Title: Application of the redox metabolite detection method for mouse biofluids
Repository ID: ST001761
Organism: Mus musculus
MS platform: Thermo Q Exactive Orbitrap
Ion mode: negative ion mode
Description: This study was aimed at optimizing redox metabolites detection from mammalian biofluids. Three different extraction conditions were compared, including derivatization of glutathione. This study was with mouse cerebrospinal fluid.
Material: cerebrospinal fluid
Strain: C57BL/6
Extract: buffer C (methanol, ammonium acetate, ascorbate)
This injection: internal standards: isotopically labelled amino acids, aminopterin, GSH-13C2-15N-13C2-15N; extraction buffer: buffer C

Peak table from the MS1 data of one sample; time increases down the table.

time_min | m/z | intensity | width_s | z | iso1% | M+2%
4.48 | 113.036 | 2.0e4 | 39 | - | - | -
4.51 | 259.046 | 3.9e4 | 24 | - | - | -
4.51 | 297.280 | 1.9e4 | 5 | - | - | -
4.51 | 236.174 | 1.9e4 | 5 | - | - | -
4.53 | 243.051 | 1.2e5 | 22 | - | - | -
4.53 | 121.041 | 1.2e5 | 23 | - | - | -
4.53 | 169.014 | 4.8e4 | 26 | - | - | -
4.53 | 227.020 | 4.4e4 | 12 | - | - | -
4.53 | 141.067 | 4.1e4 | 21 | - | - | -
4.53 | 309.023 | 3.7e4 | 17 | - | - | -
4.53 | 149.995 | 2.9e4 | 29 | - | - | -
4.53 | 133.051 | 2.9e4 | 20 | - | - | -
4.53 | 350.037 | 2.6e4 | 11 | - | - | -
4.53 | 133.014 | 2.6e4 | 21 | - | - | -
4.53 | 394.965 | 2.6e4 | 3 | - | - | -
4.53 | 180.030 | 2.2e4 | 20 | - | - | -
4.53 | 404.095 | 2.1e4 | 5 | - | - | -
4.53 | 172.062 | 2.1e4 | 11 | - | - | -
4.53 | 293.143 | 2.0e4 | 6 | - | - | -
4.53 | 96.970 | 2.0e4 | 11 | - | - | -
4.56 | 215.067 | 4.4e4 | 20 | - | - | -
4.56 | 151.004 | 3.9e4 | 21 | - | - | -
4.56 | 479.068 | 3.1e4 | 8 | - | - | -
4.56 | 94.977 | 2.1e4 | 11 | - | - | -
4.56 | 212.057 | 1.9e4 | 14 | - | - | -
4.58 | 347.074 | 5.2e4 | 20 | - | - | -
4.58 | 93.019 | 3.7e4 | 30 | - | - | -
4.58 | 269.030 | 2.7e4 | 11 | - | - | -
4.58 | 167.046 | 2.2e4 | 29 | - | - | -
4.58 | 280.207 | 2.1e4 | 20 | - | - | -
4.61 | 199.072 | 9.7e4 | 80 | - | - | -
4.61 | 134.047 | 3.4e4 | 15 | - | - | -
4.61 | 201.113 | 2.0e4 | 27 | - | - | -
4.63 | 171.030 | 4.2e4 | 32 | - | - | -
4.63 | 169.087 | 4.0e4 | 6 | - | - | -
4.63 | 125.097 | 2.4e4 | 23 | - | - | -
4.63 | 294.135 | 2.2e4 | 9 | - | - | -
4.63 | 136.949 | 2.1e4 | 15 | - | - | -
4.66 | 115.004 | 1.1e5 | 51 | - | - | -
4.66 | 166.018 | 9.7e4 | 27 | - | - | -
4.66 | 139.051 | 5.0e4 | 38 | - | - | -
4.66 | 232.925 | 4.0e4 | 5 | - | - | -
4.66 | 72.993 | 2.6e4 | 32 | - | - | -
4.66 | 267.144 | 2.5e4 | 6 | - | - | -
4.66 | 268.236 | 2.1e4 | 12 | - | - | -
4.66 | 105.056 | 2.1e4 | 35 | - | - | -
4.66 | 253.144 | 2.0e4 | 8 | - | - | -
4.66 | 347.043 | 1.9e4 | 12 | - | - | -
4.68 | 96.977 | 1.3e5 | 21 | - | - | -
4.68 | 221.182 | 2.8e4 | 8 | - | - | -
4.68 | 126.056 | 2.5e4 | 11 | - | - | -
4.71 | 181.051 | 1.6e5 | 33 | 1 | 11 | -
4.71 | 173.046 | 2.6e4 | 29 | - | - | -
4.71 | 244.985 | 2.4e4 | 5 | - | - | -
4.71 | 252.073 | 2.2e4 | 8 | - | - | -
4.71 | 295.264 | 1.9e4 | 8 | - | - | -
4.73 | 430.082 | 2.3e4 | 21 | - | - | -
4.73 | 112.052 | 1.1e5 | 20 | - | - | -
4.73 | 265.163 | 2.3e4 | 11 | - | - | -
4.76 | 224.080 | 5.2e4 | 24 | - | - | -
4.76 | 201.041 | 4.2e4 | 23 | - | - | -
4.76 | 200.028 | 3.1e4 | 39 | - | - | -
4.76 | 165.997 | 2.4e4 | 26 | - | - | -
4.76 | 123.020 | 2.2e4 | 27 | - | - | -
4.76 | 156.943 | 2.1e4 | 9 | - | - | -
4.78 | 115.004 | 1.5e5 | 21 | - | - | -
4.78 | 219.051 | 4.5e4 | 32 | - | - | -
4.78 | 130.051 | 4.0e4 | 44 | - | - | -
4.78 | 212.075 | 2.0e4 | 23 | - | - | -
4.81 | 233.057 | 1.3e5 | 30 | 1 | 17 | -
4.81 | 303.060 | 5.1e4 | 31 | - | - | -
4.81 | 157.051 | 2.9e4 | 53 | - | - | -
4.81 | 142.051 | 2.9e4 | 45 | - | - | -
4.81 | 170.082 | 2.2e4 | 24 | - | - | -
4.81 | 451.061 | 2.0e4 | 20 | - | - | -
4.81 | 192.103 | 1.9e4 | 11 | - | - | -
4.81 | 224.028 | 1.9e4 | 6 | - | - | -
4.83 | 99.009 | 1.6e5 | 57 | - | - | -
4.83 | 134.047 | 4.1e4 | 21 | - | - | -
4.83 | 199.012 | 3.3e4 | 35 | - | - | -
4.83 | 182.989 | 3.0e4 | 8 | - | - | -
4.83 | 280.207 | 2.2e4 | 12 | - | - | -
4.83 | 416.093 | 2.2e4 | 11 | - | - | -
4.83 | 166.023 | 1.9e4 | 21 | - | - | -
4.86 | 429.079 | 1.2e5 | 37 | - | - | -
4.86 | 250.060 | 8.4e4 | 27 | - | - | -
4.86 | 279.099 | 5.2e4 | 27 | - | - | -
4.86 | 397.027 | 2.8e4 | 14 | - | - | -
4.86 | 211.134 | 2.4e4 | 20 | - | - | -
4.86 | 157.014 | 2.2e4 | 8 | - | - | -
4.88 | 111.020 | 7.9e4 | 27 | - | - | -
4.88 | 222.065 | 3.1e4 | 7 | - | - | -
4.88 | 207.139 | 3.1e4 | 104 | - | - | -
4.88 | 131.071 | 2.6e4 | 24 | - | - | -
4.91 | 93.019 | 3.8e4 | 29 | - | - | -
4.91 | 276.932 | 2.8e4 | 21 | - | - | -
4.91 | 241.083 | 2.7e4 | 18 | - | - | -
4.91 | 363.081 | 2.2e4 | 33 | - | - | -
4.91 | 253.083 | 2.2e4 | 15 | - | - | -
4.91 | 173.046 | 2.0e4 | 14 | - | - | -
4.93 | 281.078 | 1.1e5 | 32 | 1 | 13 | -
4.93 | 232.049 | 1.4e5 | 32 | - | - | -
4.93 | 225.052 | 9.6e4 | 33 | - | - | -
4.93 | 173.096 | 9.2e4 | 17 | - | - | -
4.93 | 411.069 | 7.2e4 | 25 | - | - | -
4.93 | 323.089 | 4.5e4 | 33 | - | - | -
4.93 | 163.113 | 3.8e4 | 30 | - | - | -
4.93 | 327.047 | 2.9e4 | 26 | - | - | -
4.93 | 163.051 | 2.5e4 | 21 | - | - | -
4.93 | 159.103 | 2.4e4 | 23 | - | - | -
4.93 | 154.051 | 2.0e4 | 21 | - | - | -
4.93 | 141.056 | 1.9e4 | 12 | - | - | -
4.96 | 96.977 | 1.2e5 | 5 | - | - | -
4.96 | 298.914 | 3.8e4 | 53 | - | - | -
4.96 | 357.094 | 3.6e4 | 18 | - | - | -
4.96 | 309.073 | 2.8e4 | 15 | - | - | -
4.96 | 112.012 | 2.0e4 | 15 | - | - | -
4.98 | 340.087 | 8.3e4 | 27 | - | - | -
4.98 | 394.965 | 6.7e4 | 5 | - | - | -
4.98 | 211.072 | 5.4e4 | 44 | - | - | -
4.98 | 372.971 | 4.6e4 | 41 | - | - | -
4.98 | 375.045 | 4.4e4 | 29 | - | - | -
4.98 | 435.066 | 3.6e4 | 31 | - | - | -
4.98 | 293.997 | 3.0e4 | 44 | - | - | -
4.98 | 156.075 | 2.8e4 | 18 | - | - | -
4.98 | 419.009 | 2.7e4 | 9 | - | - | -
4.98 | 218.103 | 2.7e4 | 6 | - | - | -
4.98 | 166.051 | 2.5e4 | 47 | - | - | -
4.98 | 159.030 | 2.4e4 | 15 | - | - | -
4.98 | 221.155 | 2.4e4 | 12 | - | - | -
4.98 | 191.108 | 2.2e4 | 15 | - | - | -
4.98 | 105.056 | 2.1e4 | 11 | - | - | -
4.98 | 280.903 | 2.0e4 | 9 | - | - | -
4.98 | 200.057 | 1.9e4 | 35 | - | - | -
5.01 | 294.994 | 1.1e5 | 56 | - | - | -
5.01 | 198.954 | 6.8e4 | 116 | - | - | -
5.01 | 204.913 | 3.8e4 | 80 | - | - | -
5.01 | 83.025 | 3.2e4 | 36 | - | - | -
5.01 | 279.062 | 2.5e4 | 6 | - | - | -
5.01 | 149.036 | 2.4e4 | 18 | - | - | -
5.01 | 187.061 | 2.3e4 | 30 | - | - | -
5.01 | 138.056 | 2.0e4 | 27 | - | - | -
5.03 | 160.062 | 4.0e4 | 45 | - | - | -
5.03 | 221.057 | 2.4e4 | 5 | - | - | -
5.03 | 167.038 | 2.3e4 | 12 | - | - | -
5.03 | 166.015 | 2.2e4 | 11 | - | - | -
5.06 | 245.078 | 6.2e4 | 21 | - | - | -
5.06 | 220.936 | 3.3e4 | 9 | - | - | -
5.06 | 231.041 | 3.2e4 | 24 | - | - | -
5.06 | 167.046 | 3.0e4 | 6 | - | - | -
5.06 | 128.997 | 2.8e4 | 78 | - | - | -
5.06 | 173.082 | 2.6e4 | 71 | - | - | -
5.06 | 112.004 | 2.5e4 | 35 | - | - | -
5.06 | 125.061 | 2.3e4 | 15 | - | - | -
5.06 | 193.062 | 2.1e4 | 8 | - | - | -
5.06 | 136.974 | 2.0e4 | 32 | - | - | -
5.08 | 183.139 | 2.1e4 | 8 | - | - | -
5.11 | 149.061 | 2.2e4 | 12 | - | - | -
5.13 | 100.040 | 1.3e5 | 30 | - | - | -
5.13 | 245.030 | 1.1e5 | 18 | - | - | -
5.13 | 229.083 | 4.7e4 | 26 | - | - | -
5.13 | 350.110 | 3.9e4 | 24 | - | - | -
5.13 | 217.035 | 3.8e4 | 56 | - | - | -
5.13 | 256.046 | 3.7e4 | 29 | - | - | -
5.13 | 252.994 | 2.4e4 | 5 | - | - | -
5.13 | 156.943 | 2.4e4 | 9 | - | - | -
5.16 | 89.021 | 3.7e4 | 6 | - | - | -
5.16 | 169.123 | 3.5e4 | 35 | - | - | -
5.16 | 182.046 | 3.3e4 | 24 | - | - | -
5.16 | 88.988 | 2.6e4 | 66 | - | - | -
5.16 | 84.045 | 2.4e4 | 36 | - | - | -
5.18 | 169.087 | 3.8e4 | 36 | - | - | -
5.18 | 105.056 | 2.4e4 | 6 | - | - | -
5.18 | 131.071 | 2.2e4 | 29 | - | - | -
5.18 | 212.057 | 2.2e4 | 36 | - | - | -
5.18 | 224.028 | 2.0e4 | 11 | - | - | -
5.18 | 267.144 | 2.0e4 | 6 | - | - | -
5.21 | 234.158 | 3.0e4 | 10 | - | - | -
5.21 | 230.067 | 2.9e4 | 21 | - | - | -
5.21 | 224.083 | 1.9e4 | 5 | - | - | -
5.21 | 237.052 | 1.9e4 | 5 | - | - | -
5.23 | 146.046 | 1.2e5 | 57 | - | - | -
5.23 | 394.965 | 1.9e4 | 3 | - | - | -
5.26 | 129.092 | 1.7e5 | 142 | - | - | -
5.26 | 137.941 | 1.2e5 | 30 | - | - | -
5.26 | 271.105 | 5.9e4 | 20 | - | - | -
5.26 | 206.950 | 5.5e4 | 88 | - | - | -
5.26 | 249.171 | 2.6e4 | 5 | - | - | -
5.26 | 232.925 | 2.4e4 | 6 | - | - | -
5.26 | 238.128 | 2.4e4 | 18 | - | - | -
5.26 | 122.036 | 2.3e4 | 17 | - | - | -
5.26 | 181.062 | 2.2e4 | 11 | - | - | -
5.26 | 168.030 | 2.2e4 | 15 | - | - | -
5.28 | 138.020 | 1.1e5 | 143 | - | - | -
5.28 | 134.047 | 3.3e4 | 15 | - | - | -
5.28 | 129.030 | 2.9e4 | 9 | - | - | -
5.28 | 151.076 | 2.4e4 | 32 | - | - | -
5.28 | 96.970 | 2.0e4 | 18 | - | - | -
5.28 | 123.045 | 1.9e4 | 11 | - | - | -
5.31 | 91.029 | 5.2e4 | 50 | - | - | -
5.31 | 91.040 | 3.8e4 | 35 | - | - | -
5.31 | 144.975 | 2.7e4 | 15 | - | - | -
5.31 | 246.062 | 2.0e4 | 12 | - | - | -
5.34 | 172.958 | 1.4e5 | 89 | - | - | -
5.34 | 154.947 | 4.7e4 | 107 | - | - | -
5.34 | 244.906 | 2.8e4 | 18 | - | - | -
5.34 | 184.968 | 2.5e4 | 26 | - | - | -
5.34 | 221.155 | 2.2e4 | 6 | - | - | -
5.36 | 89.022 | 4.7e4 | 24 | - | - | -
5.36 | 220.147 | 3.8e4 | 5 | - | - | -
5.36 | 169.087 | 3.5e4 | 8 | - | - | -
5.36 | 430.092 | 2.2e4 | 11 | - | - | -
5.36 | 233.191 | 2.1e4 | 21 | - | - | -
5.39 | 171.078 | 1.1e5 | 20 | - | - | -
5.39 | 228.932 | 8.5e4 | 45 | - | - | -
5.39 | 89.028 | 5.9e4 | 8 | - | - | -
5.39 | 347.043 | 2.9e4 | 4 | - | - | -
5.39 | 134.047 | 2.7e4 | 6 | - | - | -
5.39 | 294.904 | 2.3e4 | 11 | - | - | -
5.39 | 149.995 | 2.2e4 | 17 | - | - | -
5.39 | 158.046 | 2.2e4 | 20 | - | - | -
5.39 | 251.004 | 2.2e4 | 18 | - | - | -
5.39 | 139.051 | 2.1e4 | 24 | - | - | -
5.41 | 248.078 | 2.2e4 | 11 | - | - | -
5.41 | 141.056 | 2.0e4 | 8 | - | - | -
5.44 | 161.046 | 2.8e4 | 32 | - | - | -
5.44 | 236.096 | 2.3e4 | 12 | - | - | -
5.44 | 77.970 | 1.9e4 | 8 | - | - | -
5.44 | 194.940 | 1.9e4 | 20 | - | - | -
5.46 | 149.061 | 2.4e4 | 12 | - | - | -
5.46 | 212.057 | 1.9e4 | 9 | - | - | -
5.49 | 155.002 | 4.5e4 | 8 | - | - | -
5.49 | 145.087 | 2.1e4 | 9 | - | - | -
5.49 | 216.015 | 2.0e4 | 8 | - | - | -
5.49 | 177.031 | 2.0e4 | 17 | - | - | -
5.49 | 153.092 | 2.0e4 | 17 | - | - | -
5.49 | 125.097 | 1.9e4 | 17 | - | - | -
5.51 | 103.015 | 5.1e4 | 20 | - | - | -
5.51 | 156.943 | 3.2e4 | 20 | - | - | -
5.51 | 134.047 | 3.1e4 | 6 | - | - | -
5.51 | 195.041 | 2.7e4 | 8 | - | - | -
5.51 | 223.077 | 2.1e4 | 11 | - | - | -
5.51 | 187.061 | 2.0e4 | 29 | - | - | -
5.51 | 143.035 | 1.9e4 | 9 | - | - | -
5.54 | 136.101 | 2.9e4 | 20 | - | - | -
5.54 | 123.009 | 2.4e4 | 74 | - | - | -
5.54 | 193.024 | 1.9e4 | 8 | - | - | -
5.56 | 193.072 | 1.1e5 | 20 | - | - | -
5.56 | 188.939 | 9.8e4 | 77 | - | - | -
5.56 | 184.968 | 2.6e4 | 20 | - | - | -
5.56 | 199.134 | 2.5e4 | 24 | - | - | -
5.56 | 201.113 | 2.3e4 | 24 | - | - | -
5.56 | 259.921 | 1.9e4 | 6 | - | - | -
5.61 | 244.906 | 2.1e4 | 5 | - | - | -
5.63 | 253.093 | 2.6e4 | 14 | - | - | -
5.64 | 114.020 | 6.7e4 | 83 | - | - | -
5.64 | 131.035 | 2.4e4 | 14 | - | - | -
5.66 | 162.960 | 5.0e4 | 86 | - | - | -
5.66 | 320.895 | 3.3e4 | 4 | - | - | -
5.66 | 206.067 | 2.0e4 | 27 | - | - | -
5.69 | 145.014 | 1.1e5 | 104 | - | - | -
5.69 | 255.062 | 9.4e4 | 40 | - | - | -
5.69 | 186.046 | 8.8e4 | 6 | - | - | -
5.69 | 289.037 | 7.6e4 | 3 | - | - | -
5.69 | 153.031 | 5.4e4 | 6 | - | - | -
5.69 | 288.053 | 4.1e4 | 5 | - | - | -
5.69 | 336.069 | 3.4e4 | 6 | - | - | -
5.69 | 394.965 | 3.2e4 | 5 | - | - | -
5.69 | 122.036 | 3.0e4 | 15 | - | - | -
5.69 | 96.009 | 2.9e4 | 74 | - | - | -
5.69 | 168.030 | 2.8e4 | 14 | - | - | -
5.69 | 234.984 | 2.1e4 | 8 | - | - | -
5.69 | 125.900 | 2.0e4 | 6 | - | - | -
5.71 | 127.004 | 3.8e4 | 48 | - | - | -
5.71 | 243.062 | 3.4e4 | 47 | - | - | -
5.71 | 294.135 | 2.2e4 | 3 | - | - | -
5.76 | 211.134 | 2.4e4 | 24 | - | - | -
5.76 | 134.047 | 2.3e4 | 6 | - | - | -
5.76 | 176.028 | 2.0e4 | 45 | - | - | -
5.76 | 112.999 | 1.9e4 | 24 | - | - | -
5.79 | 156.030 | 3.4e4 | 66 | - | - | -
5.84 | 130.023 | 1.4e5 | 84 | - | - | -
5.84 | 200.020 | 7.1e4 | 110 | - | - | -
5.84 | 199.012 | 4.9e4 | 42 | - | - | -
5.84 | 204.971 | 3.5e4 | 23 | - | - | -
5.84 | 171.041 | 3.2e4 | 23 | - | - | -
5.84 | 195.041 | 3.2e4 | 27 | - | - | -
5.84 | 149.995 | 2.5e4 | 8 | - | - | -
5.84 | 173.118 | 2.2e4 | 12 | - | - | -
5.84 | 389.291 | 2.2e4 | 5 | - | - | -
5.84 | 105.936 | 2.1e4 | 9 | - | - | -
5.86 | 193.009 | 4.8e4 | 51 | - | - | -
5.86 | 89.027 | 4.2e4 | 12 | - | - | -
5.86 | 123.009 | 2.3e4 | 8 | - | - | -
5.89 | 256.991 | 2.5e4 | 9 | - | - | -
5.89 | 134.047 | 2.3e4 | 12 | - | - | -
5.89 | 265.164 | 2.1e4 | 5 | - | - | -
5.91 | 169.087 | 4.2e4 | 84 | - | - | -
5.94 | 289.037 | 1.2e5 | 5 | - | - | -
5.94 | 244.986 | 5.1e4 | 5 | - | - | -
5.94 | 288.041 | 3.0e4 | 4 | - | - | -
5.96 | 169.062 | 2.6e4 | 26 | - | - | -
5.96 | 155.046 | 2.1e4 | 14 | - | - | -
5.96 | 125.036 | 2.0e4 | 17 | - | - | -
5.99 | 267.073 | 9.8e4 | 21 | - | - | -
5.99 | 129.014 | 2.8e4 | 12 | - | - | -
6.01 | 131.035 | 2.2e4 | 9 | - | - | -
6.01 | 130.993 | 2.2e4 | 18 | - | - | -
6.04 | 349.031 | 4.0e4 | 5 | - | - | -
6.04 | 86.033 | 3.1e4 | 30 | - | - | -
6.04 | 127.040 | 2.7e4 | 62 | - | - | -
6.04 | 392.048 | 2.5e4 | 24 | - | - | -
6.04 | 141.056 | 2.1e4 | 35 | - | - | -
6.06 | 289.037 | 1.4e5 | 3 | - | - | -
6.06 | 135.057 | 7.3e4 | 6 | - | - | -
6.06 | 127.004 | 6.3e4 | 17 | - | - | -
6.06 | 394.965 | 4.4e4 | 6 | - | - | -
6.06 | 354.960 | 3.5e4 | 11 | - | - | -
6.06 | 386.035 | 3.3e4 | 27 | - | - | -
6.06 | 288.041 | 3.3e4 | 6 | - | - | -
6.06 | 330.969 | 3.2e4 | 21 | - | - | -
6.06 | 253.031 | 2.8e4 | 12 | - | - | -
6.06 | 447.090 | 2.0e4 | 9 | - | - | -
6.06 | 166.996 | 2.0e4 | 26 | - | - | -
6.09 | 228.993 | 1.2e5 | 28 | - | - | -
6.09 | 155.002 | 1.1e5 | 36 | - | - | -
6.09 | 138.020 | 1.0e5 | 54 | - | - | -
6.09 | 191.039 | 1.0e5 | 45 | - | - | -
6.09 | 275.041 | 3.4e4 | 17 | - | - | -
6.09 | 503.195 | 3.2e4 | 10 | - | - | -
6.09 | 373.022 | 3.2e4 | 17 | - | - | -
6.09 | 348.979 | 2.9e4 | 11 | - | - | -
6.09 | 187.025 | 2.9e4 | 50 | - | - | -
6.09 | 233.007 | 2.4e4 | 18 | - | - | -
6.09 | 178.044 | 2.3e4 | 27 | - | - | -
6.09 | 161.046 | 2.2e4 | 24 | - | - | -
6.11 | 255.012 | 6.5e4 | 29 | - | - | -
6.11 | 251.017 | 5.4e4 | 20 | - | - | -
6.11 | 129.024 | 3.8e4 | 12 | - | - | -
6.11 | 287.005 | 3.2e4 | 24 | - | - | -
6.11 | 208.986 | 2.5e4 | 18 | - | - | -
6.11 | 361.040 | 1.9e4 | 5 | - | - | -
6.14 | 144.002 | 7.5e4 | 26 | - | - | -
6.14 | 281.028 | 4.3e4 | 20 | - | - | -
6.14 | 116.080 | 3.5e4 | 29 | - | - | -
6.14 | 365.012 | 2.5e4 | 3 | - | - | -
6.14 | 134.046 | 2.4e4 | 12 | - | - | -
6.14 | 164.056 | 2.0e4 | 14 | - | - | -
6.16 | 364.053 | 1.6e5 | 27 | - | - | -
6.16 | 194.991 | 1.5e5 | 42 | - | - | -
6.16 | 387.019 | 9.9e4 | 29 | 1 | 17 | -
6.16 | 325.018 | 7.9e4 | 27 | - | - | -
6.16 | 390.037 | 7.1e4 | 17 | - | - | -
6.16 | 343.029 | 5.1e4 | 22 | - | - | -
6.16 | 321.047 | 5.0e4 | 23 | - | - | -
6.16 | 298.943 | 4.7e4 | 3 | - | - | -
6.16 | 457.175 | 3.0e4 | 24 | - | - | -
6.16 | 211.022 | 2.9e4 | 27 | - | - | -
6.16 | 274.978 | 2.4e4 | 20 | - | - | -
6.16 | 264.997 | 2.0e4 | 15 | - | - | -
6.19 | 189.004 | 7.7e4 | 50 | - | - | -
6.19 | 112.012 | 7.5e4 | 45 | - | - | -
6.19 | 401.058 | 5.9e4 | 66 | 1 | 17 | -
6.19 | 451.011 | 4.1e4 | 21 | - | - | -
6.19 | 173.015 | 3.7e4 | 24 | - | - | -
6.19 | 224.083 | 3.4e4 | 20 | - | - | -
6.19 | 270.102 | 2.6e4 | 20 | - | - | -
6.19 | 217.016 | 2.2e4 | 8 | - | - | -
6.19 | 176.028 | 2.2e4 | 20 | - | - | -
6.21 | 565.007 | 4.5e4 | 14 | - | - | -
6.22 | 308.987 | 7.4e4 | 25 | - | - | -
6.22 | 216.015 | 4.7e4 | 39 | - | - | -
6.22 | 165.997 | 2.6e4 | 21 | - | - | -
6.22 | 112.999 | 2.1e4 | 15 | - | - | -
6.22 | 390.991 | 1.9e4 | 17 | - | - | -
6.24 | 155.002 | 1.3e5 | 15 | - | - | -
6.24 | 409.043 | 8.8e4 | 4 | - | - | -
6.24 | 124.988 | 5.5e4 | 26 | - | - | -
6.24 | 517.211 | 3.2e4 | 24 | - | - | -
6.27 | 173.001 | 4.3e4 | 26 | - | - | -
6.27 | 100.004 | 3.3e4 | 47 | - | - | -
6.27 | 183.986 | 2.7e4 | 32 | - | - | -
6.27 | 365.056 | 2.6e4 | 18 | - | - | -
6.27 | 352.213 | 2.0e4 | 21 | - | - | -
6.27 | 356.056 | 2.0e4 | 6 | - | - | -
6.27 | 112.040 | 1.9e4 | 12 | - | - | -
6.27 | 223.134 | 1.9e4 | 6 | - | - | -
6.29 | 337.042 | 4.7e4 | 23 | - | - | -
6.29 | 141.017 | 7.3e4 | 24 | - | - | -
6.29 | 182.989 | 3.9e4 | 65 | - | - | -
6.29 | 136.974 | 2.1e4 | 23 | - | - | -
6.29 | 117.004 | 2.0e4 | 20 | - | - | -
6.32 | 181.012 | 7.1e4 | 30 | - | - | -
6.32 | 201.026 | 3.2e4 | 14 | - | - | -
6.32 | 221.155 | 2.0e4 | 8 | - | - | -
6.34 | 99.007 | 5.9e4 | 36 | - | - | -
6.34 | 234.984 | 5.8e4 | 13 | - | - | -
6.34 | 174.992 | 4.4e4 | 15 | - | - | -
6.34 | 199.134 | 2.0e4 | 35 | - | - | -
6.36 | 355.052 | 1.3e5 | 23 | - | - | -
